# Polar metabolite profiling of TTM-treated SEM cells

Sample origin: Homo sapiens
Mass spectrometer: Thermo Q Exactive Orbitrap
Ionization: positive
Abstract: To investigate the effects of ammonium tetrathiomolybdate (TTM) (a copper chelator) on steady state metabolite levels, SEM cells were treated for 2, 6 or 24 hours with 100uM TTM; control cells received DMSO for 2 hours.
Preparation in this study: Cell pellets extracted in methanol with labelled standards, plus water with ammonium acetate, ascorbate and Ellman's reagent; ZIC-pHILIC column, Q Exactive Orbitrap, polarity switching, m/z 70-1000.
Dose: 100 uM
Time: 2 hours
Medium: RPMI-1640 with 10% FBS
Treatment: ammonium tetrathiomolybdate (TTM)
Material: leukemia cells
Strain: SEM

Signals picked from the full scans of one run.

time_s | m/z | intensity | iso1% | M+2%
176 | 299.124 | 2.3e5 | - | -
176 | 344.098 | 2.2e5 | - | -
176 | 224.056 | 2.2e5 | - | -
176 | 123.092 | 2.0e5 | - | -
176 | 154.045 | 2.0e5 | - | -
176 | 224.092 | 2.0e5 | - | -
176 | 504.889 | 1.9e5 | - | -
176 | 263.103 | 1.6e5 | - | -
176 | 304.319 | 1.6e5 | - | -
176 | 96.081 | 1.4e5 | - | -
176 | 234.207 | 1.4e5 | - | -
176 | 315.123 | 1.2e5 | - | -
176 | 136.022 | 1.2e5 | - | -
178 | 164.071 | 2.0e5 | - | -
178 | 256.130 | 2.0e5 | - | -
178 | 693.995 | 1.2e5 | - | -
179 | 204.124 | 1.7e5 | - | -
179 | 233.093 | 1.6e5 | - | -
180 | 216.087 | 1.6e5 | - | -
180 | 212.238 | 1.2e5 | - | -
181 | 498.881 | 4.2e5 | - | -
181 | 441.272 | 3.2e5 | - | -
181 | 155.077 | 2.7e5 | - | -
181 | 196.109 | 2.3e5 | - | -
181 | 154.098 | 1.2e5 | - | -
181 | 367.095 | 1.2e5 | - | -
181 | 294.109 | 1.1e5 | - | -
182 | 97.076 | 6.9e5 | - | -
182 | 482.907 | 6.6e5 | - | -
182 | 184.181 | 3.7e5 | - | -
182 | 202.108 | 2.6e5 | - | -
182 | 518.979 | 1.6e5 | - | -
182 | 118.123 | 1.4e5 | - | -
183 | 108.045 | 4.7e5 | - | -
183 | 230.066 | 2.0e5 | - | -
183 | 136.087 | 1.6e5 | - | -
183 | 480.950 | 1.4e5 | - | -
183 | 297.193 | 1.3e5 | - | -
183 | 288.108 | 1.2e5 | - | -
183 | 198.096 | 9.9e4 | - | -
